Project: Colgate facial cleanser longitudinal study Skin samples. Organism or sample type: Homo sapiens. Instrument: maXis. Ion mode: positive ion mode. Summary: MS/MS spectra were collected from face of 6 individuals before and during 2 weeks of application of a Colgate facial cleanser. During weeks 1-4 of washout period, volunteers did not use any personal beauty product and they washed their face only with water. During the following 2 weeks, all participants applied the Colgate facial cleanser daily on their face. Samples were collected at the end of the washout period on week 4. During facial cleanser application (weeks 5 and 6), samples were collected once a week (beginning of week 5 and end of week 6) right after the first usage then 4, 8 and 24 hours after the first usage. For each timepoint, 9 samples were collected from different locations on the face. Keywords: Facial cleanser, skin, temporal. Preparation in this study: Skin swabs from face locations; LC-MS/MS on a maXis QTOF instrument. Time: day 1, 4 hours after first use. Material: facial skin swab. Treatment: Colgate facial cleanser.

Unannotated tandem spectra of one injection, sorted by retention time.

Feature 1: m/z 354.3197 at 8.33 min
354.317:1000,332.302:611,331.309:609,352.351:467,313.281:272,327.285:236,109.103:204,147.085:201,223.208:193,171.098:185

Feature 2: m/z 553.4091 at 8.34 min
553.408:1000,550.627:365,173.096:163,163.071:144,83.086:143,307.155:139,543.378:137,89.058:130,550.431:122,133.087:120

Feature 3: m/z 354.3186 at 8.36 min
331.299:1000,354.318:766,230.148:318,338.203:241,338.357:238,187.112:234,166.126:222,194.939:218,79.022:211,186.110:207

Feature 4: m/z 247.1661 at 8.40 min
247.164:1000,124.090:831,207.141:225,125.087:189,206.040:160,148.084:155,165.125:123,165.094:104,206.136:73,232.062:53

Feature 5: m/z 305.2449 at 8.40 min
305.244:1000,252.134:197,303.154:172,243.132:164,245.117:132,295.037:127,265.105:112,175.971:109,221.114:97,287.093:90

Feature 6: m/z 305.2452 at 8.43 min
305.244:1000,303.164:292,111.080:197,285.142:184,303.141:184,152.904:54

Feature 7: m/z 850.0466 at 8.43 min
807.999:1000,457.295:429,850.055:195,809.011:185,675.997:162,458.286:100,161.132:93,459.306:89,245.936:87,299.923:73

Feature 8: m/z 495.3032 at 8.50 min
495.302:1000,493.318:102,326.162:99,93.068:94,259.196:94,191.105:93,195.137:92,378.208:85,196.131:81,493.282:81

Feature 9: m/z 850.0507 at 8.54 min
808.006:1000,850.059:463,675.995:229,809.006:201,359.951:190,337.959:127,451.954:100,411.945:90,254.221:79,281.246:76

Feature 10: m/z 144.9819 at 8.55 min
121.967:1000,144.983:546,84.081:205,122.025:114

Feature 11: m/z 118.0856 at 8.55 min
118.087:1000,117.069:162

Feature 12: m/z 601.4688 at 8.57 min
601.472:1000,599.463:142,598.457:42,557.433:39,137.096:34,364.171:34,599.401:33,159.023:32,293.143:30,272.197:30

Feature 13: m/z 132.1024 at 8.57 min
132.106:1000,88.012:180

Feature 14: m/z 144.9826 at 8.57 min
144.981:1000,121.966:751,131.960:143,127.069:132

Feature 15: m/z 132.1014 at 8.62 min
132.104:1000,121.967:388,86.098:191,103.954:166

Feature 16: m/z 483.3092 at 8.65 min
483.310:1000,481.287:83,294.115:74,121.105:70,129.055:68,467.179:68,137.135:67,203.141:67,151.148:65,264.104:64

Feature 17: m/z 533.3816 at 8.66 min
533.378:1000,296.262:413,298.276:373,531.407:282,516.483:261,377.313:251,123.084:248,280.268:248,95.090:235,531.252:217

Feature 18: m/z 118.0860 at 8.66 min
118.088:1000,116.971:99

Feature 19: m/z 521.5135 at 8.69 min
178.138:1000,299.060:990,505.479:904,504.484:851,281.178:830,207.104:819,316.293:808,126.025:777,139.076:777,519.379:766

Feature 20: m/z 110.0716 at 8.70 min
110.074:1000,98.513:871,89.507:713

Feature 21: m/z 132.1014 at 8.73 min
132.099:1000,86.097:158,103.955:145,121.968:128,113.963:107,112.988:103

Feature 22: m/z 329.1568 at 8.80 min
329.159:1000,327.147:422,225.110:316,153.087:303,263.902:298,301.111:252,197.116:239,180.004:229,207.123:225,213.187:225

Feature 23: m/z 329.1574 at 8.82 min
329.159:1000,137.056:231,312.199:189,197.081:171,286.289:145,161.130:141,269.142:129,215.125:125,195.138:120,263.883:112

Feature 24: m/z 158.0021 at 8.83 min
125.004:1000,158.005:308,106.996:293,153.000:262,140.080:221,152.021:46

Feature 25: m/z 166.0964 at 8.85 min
166.095:1000,109.064:308,109.096:219,100.989:205,143.989:196,162.010:147

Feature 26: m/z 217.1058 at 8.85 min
217.107:1000,157.104:107

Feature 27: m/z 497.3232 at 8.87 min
497.319:1000,98.983:142,127.008:108,203.134:101,309.100:90,495.434:89,143.085:83,167.142:77,322.203:75,232.100:69

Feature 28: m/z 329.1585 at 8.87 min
329.155:1000,327.148:365,205.082:224,138.073:211,97.065:197,199.064:195,169.089:176,311.227:149,321.229:149,206.855:144

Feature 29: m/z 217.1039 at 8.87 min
217.106:1000,198.148:331,162.007:241,215.024:97

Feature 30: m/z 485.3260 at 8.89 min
485.324:1000,483.205:132,236.233:119,137.054:107,465.435:93,329.223:90,309.220:88,342.232:88,296.209:82,201.084:79

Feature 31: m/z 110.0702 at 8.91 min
110.071:1000,98.511:234

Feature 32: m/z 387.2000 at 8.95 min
387.196:1000,385.265:226,167.056:203,240.048:165,343.194:153,327.172:151,183.098:139,263.232:139,308.201:137,117.090:111

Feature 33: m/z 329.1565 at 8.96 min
329.157:1000,97.066:218,186.059:196,327.139:191,271.234:188,187.112:170,111.081:167,155.102:162,184.050:159,267.159:151

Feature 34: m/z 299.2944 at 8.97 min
297.161:1000,169.126:974,239.117:948,282.272:883,291.076:883,279.197:857,289.276:844,297.243:844,257.269:779,280.236:766

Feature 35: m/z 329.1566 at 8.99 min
329.155:1000,170.055:278,311.205:220,200.136:212,123.078:208,193.119:208,288.928:197,307.053:193,176.988:189,295.032:154

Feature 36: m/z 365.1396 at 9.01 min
365.137:1000,180.184:243,265.055:208,353.197:202,285.260:179,125.096:173,321.176:173,298.988:158,274.912:152,285.284:135

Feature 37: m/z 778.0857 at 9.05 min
693.991:1000,778.088:337,736.033:286,227.201:173,694.995:156,429.953:108,283.263:97,291.222:96,233.167:89,269.244:86

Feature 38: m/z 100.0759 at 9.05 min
100.075:1000,90.033:40

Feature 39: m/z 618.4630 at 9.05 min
173.154:1000,117.091:935,175.133:721,233.175:580,115.112:504,291.218:355,234.176:153,540.007:150,174.154:127,101.098:127

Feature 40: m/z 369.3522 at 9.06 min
369.356:1000,161.132:303,147.118:222,322.199:145,176.141:129,162.135:120,233.229:120,223.102:118,124.090:116,285.271:112

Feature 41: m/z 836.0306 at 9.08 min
836.031:1000,117.088:574,175.132:404,807.993:315,118.095:203,233.180:168,246.920:140,136.106:132,487.320:128,213.193:122

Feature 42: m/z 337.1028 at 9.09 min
337.102:1000,111.116:339,142.129:228,295.226:217,321.312:204,321.159:177,95.083:146,135.076:143,137.093:138,223.159:127

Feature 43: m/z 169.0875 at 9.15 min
169.086:1000,111.047:541,99.084:399,151.952:384,127.073:369,151.075:338,113.047:273

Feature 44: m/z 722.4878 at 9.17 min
663.453:1000,664.457:467,551.326:321,495.264:273,439.203:257,607.395:250,608.394:132,383.142:106,552.330:98,327.082:89

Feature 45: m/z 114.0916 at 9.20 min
114.094:1000,97.064:147

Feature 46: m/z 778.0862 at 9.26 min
693.989:1000,778.087:328,736.040:303,429.946:119,694.993:118,561.963:116,255.232:105,281.251:86,291.214:66,449.964:64

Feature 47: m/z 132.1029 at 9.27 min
132.104:1000,86.100:50

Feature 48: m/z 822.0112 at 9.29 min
822.017:1000,87.042:949,233.175:842,117.089:569,175.130:545,295.269:498,227.198:439,203.123:403,115.075:368,291.222:364

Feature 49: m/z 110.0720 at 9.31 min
110.071:1000,109.072:219

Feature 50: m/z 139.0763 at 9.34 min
139.074:1000,130.117:50

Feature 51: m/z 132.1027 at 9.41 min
132.102:1000,86.096:259

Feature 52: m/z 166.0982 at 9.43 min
166.097:1000,124.085:178

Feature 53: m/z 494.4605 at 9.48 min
226.217:1000,244.229:528,227.218:147,272.270:131,293.169:89,233.171:88,99.045:85,85.103:82,379.168:82,229.798:80

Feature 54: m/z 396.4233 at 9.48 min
396.418:1000,321.213:206,189.126:198,257.214:195,213.175:187,323.136:187,191.182:177,233.171:177,227.167:171,212.061:147

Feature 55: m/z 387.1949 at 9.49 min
385.260:1000,225.041:989,117.095:912,342.197:890,297.173:703,174.994:692,311.163:692,310.256:571,347.126:550,368.315:483

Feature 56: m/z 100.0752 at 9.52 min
100.076:1000,99.077:181,100.109:107,99.057:99

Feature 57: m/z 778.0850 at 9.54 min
693.992:1000,778.085:411,736.045:211,253.214:108,561.977:101,429.972:81,117.092:70,695.003:68,696.007:62,241.221:58

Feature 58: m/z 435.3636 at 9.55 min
98.984:1000,157.123:130,124.085:123,323.183:97,281.068:87

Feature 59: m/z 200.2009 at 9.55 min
200.199:1000,139.939:178,163.153:61

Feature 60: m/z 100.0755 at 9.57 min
100.078:1000,99.052:513,100.153:44

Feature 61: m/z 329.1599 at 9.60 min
329.157:1000,157.093:343,121.100:309,181.121:281,311.223:217,107.087:211,192.143:208,212.129:183,267.176:177,285.164:171

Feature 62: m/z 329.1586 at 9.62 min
213.111:1000,280.163:1000,121.098:970,123.084:821,231.211:746,255.123:746,310.164:686,305.976:657,295.192:552,311.209:522

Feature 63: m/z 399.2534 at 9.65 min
199.073:1000,161.059:979,397.209:935,300.162:871,316.060:871,299.168:860,251.087:710,277.186:688,225.082:634,161.099:559

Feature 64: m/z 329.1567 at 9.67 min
329.155:1000,98.996:179,327.310:165,309.199:157,268.271:138,153.057:134,96.088:124,179.039:109,251.198:101,169.122:99

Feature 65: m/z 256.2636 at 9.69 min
256.267:1000,102.092:381,191.150:333,214.109:286,149.076:258,222.194:245,169.082:242,101.062:204,149.128:201,137.101:173

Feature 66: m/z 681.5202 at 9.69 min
681.529:1000,660.675:132,292.304:114,380.289:111,625.377:102,267.231:99,282.284:91,327.286:91,99.985:87,221.138:87

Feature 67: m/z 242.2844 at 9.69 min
242.282:1000,226.181:297,225.185:237

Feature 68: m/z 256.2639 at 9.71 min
256.266:1000,177.167:175,239.237:157,163.108:148,219.132:145,184.109:117,124.078:98,179.104:77

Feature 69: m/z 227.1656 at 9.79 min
209.159:1000,133.105:859,127.112:848,105.063:576,187.118:554,193.107:543,174.898:522,209.133:228,177.101:120

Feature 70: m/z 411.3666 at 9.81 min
411.363:1000,409.384:132,231.216:107,93.072:86,283.194:86,123.046:84,128.085:78,409.214:78,156.065:73,402.309:69

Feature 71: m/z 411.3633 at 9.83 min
411.368:1000,202.124:121,311.189:118,271.205:105,299.265:105,125.086:103,205.191:99,369.340:90,159.114:88,207.134:88

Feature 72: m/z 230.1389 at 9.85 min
230.138:1000,184.060:281,189.110:171,200.952:157,171.095:78,136.891:51

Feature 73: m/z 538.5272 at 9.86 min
282.280:1000,264.269:226,520.507:223,299.306:135,283.287:114,300.297:112,521.518:105,169.085:86,301.291:83,261.169:74

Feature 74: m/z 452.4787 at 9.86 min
452.481:1000,123.081:88,411.852:86,311.205:78,424.815:71,325.139:68,177.020:65,395.202:57,98.984:51,195.020:51

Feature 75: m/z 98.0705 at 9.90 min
98.069:1000,97.075:153

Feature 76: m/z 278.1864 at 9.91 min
234.138:1000,105.073:904,213.007:855,113.097:807,203.082:807,239.080:663,192.087:506,207.103:325

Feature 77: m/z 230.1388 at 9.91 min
230.137:1000,200.976:298,188.909:257,211.125:191,190.901:180,189.117:152,190.103:146,212.236:146,148.086:110,167.063:77

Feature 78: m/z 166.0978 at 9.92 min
166.096:1000,124.089:273,125.085:165,148.084:70,125.987:60

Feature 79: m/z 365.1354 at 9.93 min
226.951:1000,365.131:774,90.976:547,158.962:430,184.887:200,227.948:170,309.096:157,212.064:155,201.078:119,270.037:119

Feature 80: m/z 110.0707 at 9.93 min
110.071:1000,109.076:284

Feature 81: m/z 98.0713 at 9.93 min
97.073:1000,98.071:365

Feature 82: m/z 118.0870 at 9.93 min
118.087:1000,118.123:258,117.065:153,117.976:148

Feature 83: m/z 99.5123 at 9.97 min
87.004:1000,98.009:879,97.010:567,97.952:382,94.944:312,84.946:299,90.948:299

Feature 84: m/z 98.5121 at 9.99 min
87.004:1000,96.008:165,97.011:154,90.949:107,88.003:53,92.948:46

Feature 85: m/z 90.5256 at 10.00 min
87.004:1000,78.998:225,82.938:161,78.916:44,79.906:42
